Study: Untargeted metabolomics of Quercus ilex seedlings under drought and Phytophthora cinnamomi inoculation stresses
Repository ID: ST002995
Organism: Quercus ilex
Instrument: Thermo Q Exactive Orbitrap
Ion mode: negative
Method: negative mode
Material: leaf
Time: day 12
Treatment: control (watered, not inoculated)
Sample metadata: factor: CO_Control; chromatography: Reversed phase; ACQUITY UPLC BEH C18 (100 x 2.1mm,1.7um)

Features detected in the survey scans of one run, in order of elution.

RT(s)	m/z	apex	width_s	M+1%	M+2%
362	403.1608	1.5e6	3	-	-
362	463.2549	9.8e5	3	33	-
362	549.2550	9.7e5	5	27	-
362	539.1743	8.1e5	3	25	-
363	331.1397	2.6e6	3	17	-
363	471.1867	1.7e6	3	24	-
363	555.2248	7.9e5	3	33	-
363	591.1507	6.2e6	3	35	8
363	549.1013	5.3e6	3	29	5
363	591.2268	1.6e6	5	-	-
363	579.1119	1.1e6	3	29	-
363	319.1396	3.5e6	3	15	-
363	537.2187	3.3e6	3	24	-
363	547.1795	1.8e6	3	27	10
363	465.1189	1.6e6	3	26	-
363	551.2132	1.4e6	3	28	-
363	563.1949	1.2e6	3	36	-
363	621.2166	9.3e5	4	27	-
363	597.2189	8.2e5	3	35	-
364	519.1713	2.1e6	3	26	48
364	491.1384	2.1e6	3	22	8
364	587.2342	1.3e6	3	32	-
364	561.2178	1.2e6	4	31	-
364	537.1433	1.1e6	3	25	-
364	201.1132	1.1e6	3	-	-
364	521.1275	1.2e6	3	-	-
364	569.2240	1.0e6	3	38	-
364	547.2386	9.3e5	3	34	-
365	447.1872	2.4e6	4	22	-
365	485.1795	2.2e6	3	26	-
365	91.0036	5.7e6	20	-	-
365	499.1798	4.8e6	4	23	-
365	515.1757	8.7e5	4	24	-
365	503.1399	8.4e5	3	-	-
365	431.1922	6.0e6	4	22	-
365	503.1772	4.8e6	3	26	-
365	447.0931	1.9e6	3	24	-
365	627.4086	1.8e6	3	37	-
366	678.4055	4.3e6	3	35	11
366	696.3640	3.6e6	3	45	12
366	662.3898	2.1e6	3	36	-
366	491.2134	8.3e5	6	28	-
366	743.1076	6.3e6	3	33	11
366	600.3895	5.4e6	3	35	34
366	635.2534	4.4e6	4	29	7
366	682.3485	1.7e6	3	50	15
366	727.0916	1.2e6	3	32	-
366	665.0910	1.2e6	3	41	41
366	665.2426	2.4e6	4	29	9
366	361.1503	2.1e6	3	18	-
366	651.0960	8.4e5	3	31	-
367	214.1448	2.0e6	3	11	-
367	605.2427	8.7e5	3	32	-
367	505.1940	8.3e5	4	29	-
367	631.2148	1.8e6	3	45	-
367	643.1302	1.4e6	3	35	-
367	112.9817	2.8e6	8	-	-
367	413.1815	1.4e6	3	23	-
367	387.1199	8.6e5	4	-	-
368	445.1690	2.9e6	6	21	-
368	497.1648	1.2e6	3	19	-
368	481.1690	1.2e6	3	20	-
368	543.1696	8.2e5	3	-	-
368	813.2975	1.7e6	3	50	-
368	619.2584	1.5e6	3	31	-
368	603.2446	1.5e6	3	30	-
368	649.2501	8.0e5	3	45	-
368	551.2706	4.7e6	3	24	6
368	345.1552	2.9e6	3	21	-
368	540.1509	1.2e6	3	-	-
368	567.0809	1.8e6	3	40	-
368	89.0244	1.6e6	210	-	-
368	441.1976	1.3e6	3	23	-
369	423.2964	1.5e6	5	27	-
369	553.0652	1.0e6	3	30	-
369	498.1254	8.4e5	3	28	-
369	447.0568	6.8e6	4	20	5
369	533.1063	2.8e6	3	22	-
369	465.1189	2.0e6	3	32	-
369	655.1280	1.6e6	2	38	-
369	605.1663	1.5e6	4	-	-
369	609.1222	8.9e5	3	38	-
369	273.0765	8.2e5	3	-	-
369	521.0751	2.8e6	3	32	10
369	471.1061	1.6e6	3	21	28
369	825.2608	1.2e6	2	44	-
370	403.1145	4.6e6	3	23	-
370	112.9816	2.9e6	8	-	-
370	779.2554	2.5e6	2	48	13
370	507.0595	2.0e6	3	32	-
370	525.0990	1.1e6	3	25	-
370	553.2497	1.1e6	3	23	-
370	639.1127	9.6e5	3	22	-
370	501.1074	8.1e5	3	25	-
370	227.0707	7.8e6	3	14	-
370	343.1395	2.7e6	3	20	-
370	157.0868	2.5e6	3	10	-
370	452.1197	2.4e6	3	26	-
370	519.0811	8.9e5	3	31	-
370	403.1608	3.5e6	6	-	-
370	617.2239	1.6e6	3	40	-
370	555.0885	8.2e5	3	-	-
371	461.1454	3.9e6	3	26	7
371	469.1932	2.9e6	3	20	-
371	417.2134	1.8e6	3	28	-
371	489.0673	1.5e6	3	25	-
371	409.1997	3.5e6	3	23	32
371	537.1976	2.7e6	3	32	-
371	471.2001	2.3e6	3	19	25
371	114.9896	1.9e6	157	-	-
371	427.1604	1.1e6	3	-	-
371	225.0770	8.4e5	3	-	-
371	467.1685	2.4e6	3	20	-
371	249.0800	2.3e6	3	10	-
371	405.1670	2.2e6	2	18	35
371	379.1973	1.8e6	4	18	-
371	575.2340	8.6e5	3	36	-
371	131.9442	8.1e5	19	-	-
372	130.9440	6.3e6	4	-	-
372	461.2392	3.3e6	4	24	-
372	507.1871	2.4e6	3	25	-
372	563.2341	1.6e6	7	23	-
372	529.2263	8.5e5	7	52	-
372	503.1769	4.9e6	5	25	-
372	397.1501	2.2e6	3	20	-
372	541.1843	2.2e6	3	31	27
372	461.2031	2.1e6	4	22	-
372	445.2079	8.8e5	3	-	-
372	808.5913	8.6e5	2	51	-
372	603.1848	4.6e6	3	31	15
372	203.1289	2.9e6	3	11	-
372	461.0726	2.9e6	4	24	-
372	433.1138	2.2e6	3	24	-
372	429.1763	1.9e6	3	-	-
372	637.1584	9.4e5	3	43	-
372	461.1090	9.1e5	3	23	-
372	568.2036	8.8e5	3	-	-
373	449.1666	1.8e6	3	33	-
373	601.2125	1.4e6	3	35	-
373	585.2171	1.0e6	3	26	-
373	417.1402	9.1e5	4	-	-
373	112.9822	2.9e6	2	-	-
373	405.1779	2.2e6	3	23	-
373	529.1895	1.2e6	3	-	-
373	533.1873	4.1e6	3	29	-
373	435.1871	2.9e6	3	24	-
373	569.1663	2.2e6	3	38	-
373	371.1344	1.1e6	3	17	-
374	515.0803	2.4e6	3	25	-
374	545.0702	1.4e6	3	18	-
374	661.2870	1.0e6	3	40	-
374	539.2132	5.8e6	3	29	-
374	613.1196	3.5e6	3	36	8
374	485.1277	3.2e6	3	23	-
374	561.2172	3.0e6	4	27	-
374	561.0861	2.3e6	3	29	-
374	607.2006	2.1e6	3	31	-
374	857.3023	1.7e6	3	60	19
374	591.2058	8.6e5	3	-	-
374	421.2807	2.8e6	3	25	-
374	191.0350	1.3e6	3	-	-
374	435.2241	1.3e6	3	21	-
374	571.1641	1.3e6	4	37	-
374	615.2654	1.2e6	4	-	-
374	601.2493	1.0e6	3	33	-
375	523.2393	4.0e6	6	23	-
375	489.2681	1.0e6	3	29	-
375	403.1608	5.2e6	3	24	-
375	583.1091	5.0e6	3	31	8
375	665.1700	1.8e6	3	30	-
375	533.2232	1.7e6	3	-	-
375	503.1405	1.4e6	3	-	-
375	625.1199	1.2e6	3	34	-
375	697.1018	1.0e6	3	40	-
375	597.1824	3.3e6	3	31	7
375	145.0869	3.2e6	4	-	-
376	547.2007	4.2e6	4	26	-
376	463.1815	3.0e6	3	23	-
376	387.0908	2.2e6	3	20	-
376	635.2320	1.7e6	3	23	-
376	175.0247	1.2e6	4	-	-
376	211.0976	1.1e6	3	-	-
376	575.1383	8.9e5	3	31	-
376	633.1800	8.5e5	3	-	-
376	519.1869	4.8e6	3	28	7
376	605.2423	3.3e6	3	27	8
376	395.1921	2.6e6	3	21	-
376	347.1709	2.2e6	3	16	-
376	621.2737	1.4e6	3	34	-
376	497.1665	4.2e6	4	25	-
376	553.2865	4.0e6	3	26	6
376	565.2500	1.5e6	3	33	-
376	507.2781	1.4e6	5	21	-
376	645.2765	1.4e6	3	34	-
377	573.1223	1.2e6	3	28	-
377	511.2394	3.0e6	4	22	-
377	365.1814	2.0e6	7	23	-
377	459.1294	1.7e6	3	25	-
377	775.2819	9.0e5	3	47	-
377	507.1140	6.5e6	3	26	6
377	501.1956	4.1e6	3	23	-
377	555.2075	3.0e6	3	26	-
377	591.0972	1.8e6	3	29	-
377	545.0909	1.1e6	3	25	-
377	579.2277	9.0e5	4	40	-
377	553.2504	8.3e5	6	-	-
378	450.2067	1.0e6	4	-	-
378	541.2498	1.0e6	4	31	-
378	512.2033	2.2e6	3	31	-
378	429.1765	2.1e6	4	26	-
378	431.1558	8.4e5	3	24	-
378	287.1499	3.1e6	3	16	-
378	417.0827	2.2e6	3	24	-
378	555.2239	2.1e6	3	-	-
378	461.2030	1.8e6	3	-	-
378	501.2339	1.2e6	3	21	-
378	591.2278	1.1e6	4	31	-
378	439.2912	9.9e5	6	-	-
378	575.2702	9.1e5	3	28	-
379	563.2342	3.7e6	3	25	-
379	517.2282	1.0e6	3	28	-
379	249.0801	6.1e6	3	13	5
380	787.1725	2.6e6	3	39	12
380	557.2399	2.4e6	3	29	11
380	423.2963	1.8e6	4	28	-
380	509.1848	1.2e6	3	26	-
380	505.1720	1.2e6	3	30	-
380	519.2077	1.1e6	3	-	-
380	441.1977	2.8e6	3	22	-
380	745.2713	1.3e6	3	45	18
380	475.2185	8.8e5	4	21	-
380	469.1843	3.7e6	3	23	6
380	110.9757	3.0e6	21	-	-
380	521.2238	1.3e6	4	27	-
380	419.1348	1.1e6	3	24	-
380	527.2126	8.7e5	5	29	-
380	419.1559	7.9e5	3	-	-
381	130.9440	7.1e6	15	-	-
381	483.1848	4.3e6	3	26	-
381	407.1839	3.2e6	3	22	34
381	112.9822	2.8e6	4	-	-
381	535.1816	1.5e6	3	28	24
381	503.1592	1.2e6	3	32	-
381	617.2229	1.1e6	4	34	-
381	585.2175	9.0e5	3	40	-
381	434.2017	8.4e5	3	-	-
381	537.1977	2.1e6	3	28	-
381	547.2186	1.2e6	3	29	-
381	517.1712	2.4e6	3	30	-
381	212.9108	1.3e6	36	-	-
381	232.9443	1.2e6	18	-	-
381	571.2183	9.9e5	3	32	-
382	577.2500	1.1e6	3	41	-
382	539.1555	3.1e6	3	31	8
382	553.2290	2.4e6	3	34	-
382	241.1081	1.9e6	3	14	-
382	617.2446	4.4e6	6	32	-
382	509.1450	3.5e6	3	30	11
382	671.1980	2.0e6	3	36	-
382	631.2604	1.7e6	3	31	58
382	481.2296	1.5e6	6	22	-
383	435.2234	3.2e6	3	23	-
383	451.2190	1.6e6	4	21	-
383	577.2861	1.2e6	3	32	-
383	533.2234	1.8e6	3	29	-
383	365.1463	1.2e6	3	19	-
383	805.2922	1.1e6	3	47	-
383	511.1811	8.4e5	8	32	-
383	549.2551	5.3e6	3	28	-
383	461.2030	1.7e6	4	-	-
383	503.2111	1.1e6	3	25	-
383	501.1614	8.9e5	3	-	-
383	661.2869	8.3e5	3	43	-
384	512.2032	3.9e6	4	28	-
384	112.9815	2.7e6	12	-	-
384	567.2657	1.6e6	3	32	-
384	527.2341	1.5e6	3	27	-
384	328.0249	1.2e6	3	13	-
384	599.2342	1.1e6	3	30	-
384	91.0036	4.6e6	1	-	-
384	583.2393	9.8e5	3	47	-
384	655.2219	4.4e6	6	33	6
384	315.1448	3.1e6	4	16	-
384	551.1040	2.2e6	3	27	-
384	395.1919	2.2e6	6	22	-
384	511.2402	1.8e6	3	25	-
384	559.2182	1.6e6	3	25	-
384	585.3490	1.5e6	4	33	-
384	639.2055	1.2e6	6	30	-
384	451.1399	1.2e6	3	25	-
384	605.2429	7.9e5	4	27	-
385	387.1448	4.0e6	3	24	-
385	555.2075	3.5e6	3	28	-
385	501.1380	2.2e6	3	28	-
385	463.1804	1.5e6	6	-	-
385	433.1503	8.2e5	3	28	-
385	485.1276	1.8e6	3	27	-
385	251.0900	9.4e5	3	-	-
385	487.2162	6.5e6	3	27	-
385	449.2029	4.9e6	4	23	-
385	110.9757	2.9e6	4	-	-
385	645.2763	1.7e6	3	39	-
385	547.1812	1.6e6	3	27	-
385	403.1144	1.3e6	3	23	-
385	409.1995	9.1e5	3	-	-
386	153.0920	6.1e6	3	10	-
386	219.0637	3.6e6	3	14	-
386	675.2866	2.7e6	5	37	8
386	401.0488	1.1e6	3	-	-
386	287.0511	8.0e5	3	-	-
386	112.9818	2.9e6	6	-	-
386	385.1503	1.5e6	3	23	-
386	593.2445	1.0e6	4	28	-
386	495.2223	8.4e5	7	-	-
386	433.2079	8.0e6	3	20	-
386	421.2806	2.4e6	6	-	-
386	525.2184	1.2e6	3	-	-
387	187.0975	5.7e6	3	10	-
387	501.1958	3.6e6	3	23	-
387	421.2449	1.8e6	3	25	-
387	101.9337	1.4e6	59	-	-
387	601.2499	9.7e5	5	41	-
387	494.2325	1.8e6	6	-	-
387	315.0146	1.2e6	3	18	-
387	505.2282	1.1e6	5	-	-
387	775.2814	9.7e5	5	46	-
387	507.2444	1.9e6	3	27	-
388	461.2392	2.0e6	6	27	-
388	497.1657	1.2e6	6	27	-
388	493.2291	6.3e6	6	-	-
388	547.2394	5.7e6	4	27	-
388	445.1507	3.5e6	3	23	-
388	517.1920	2.7e6	3	31	-
388	561.1950	2.5e6	3	23	7
388	559.1431	1.5e6	2	27	-
388	447.0932	1.5e6	3	-	-
388	469.1839	1.1e6	3	-	-
388	745.2712	1.1e6	3	45	-
388	459.1385	9.2e5	3	-	-
388	649.2483	8.6e5	3	36	-
388	577.2111	7.2e6	3	26	4
388	535.2550	4.1e6	2	30	-
388	539.2340	2.3e6	3	27	97
388	354.2396	2.0e6	2	15	-
388	525.2547	1.0e6	3	24	-
388	359.1135	9.5e5	3	-	-
388	637.2344	9.2e5	3	28	-
389	378.1848	5.7e6	5	17	-
389	468.2325	5.2e6	3	22	-
389	429.1764	5.0e6	5	23	-
389	437.2392	9.6e5	3	27	-
389	513.2546	7.9e5	4	22	-
389	91.0036	5.7e6	5	-	-
389	429.1539	9.8e5	6	-	-
389	497.2238	1.8e6	3	-	-
389	443.1557	1.5e6	3	26	-
390	181.0506	3.5e6	3	10	-
390	631.2605	1.0e6	3	30	-
390	859.4767	9.8e5	3	46	-
390	511.1429	8.2e5	3	26	-
390	80.3920	7.9e6	3	-	-
390	809.4485	5.2e6	5	57	19
390	80.5035	2.6e6	3	-	-
390	80.5021	1.6e6	3	-	-
390	795.4328	3.7e6	3	50	18
390	740.4924	3.5e6	4	38	11
390	677.4929	2.1e6	3	46	-
390	293.0490	1.7e6	4	-	-
390	567.2660	1.5e6	3	34	-
390	521.2237	1.1e6	5	-	-
390	463.1798	9.9e5	3	-	-
390	481.1717	9.9e5	3	28	-
390	471.1296	8.2e5	3	26	-
391	486.2042	2.5e6	6	16	-
391	789.4806	1.4e6	4	51	-
391	475.1611	9.3e5	3	23	-
391	395.1919	8.0e5	4	-	-
391	183.1025	7.7e6	3	13	-
391	80.3906	5.3e6	3	-	-
391	495.1872	2.0e6	7	-	-
391	417.1766	1.4e6	3	24	-
391	965.6539	1.1e6	2	75	-
391	535.2214	9.5e5	3	39	-
392	112.9819	2.7e6	6	-	-
392	577.2493	1.3e6	4	30	-
392	627.1354	9.3e5	3	40	-
392	309.1318	3.6e6	3	17	-
392	385.1267	1.7e6	3	16	-
392	549.2550	1.0e6	5	23	-
392	401.1429	8.1e5	3	19	-
392	91.0036	5.8e6	10	-	-
392	621.2742	3.9e6	3	33	-
392	379.1972	1.9e6	3	23	-
392	463.2551	1.7e6	3	28	-
393	497.2030	1.6e6	3	25	-
393	507.2789	8.9e5	3	-	-
393	645.2763	6.6e6	3	37	12
393	415.1973	5.6e6	3	22	-
393	489.1039	4.6e6	3	25	4
393	483.1849	4.5e6	3	26	-
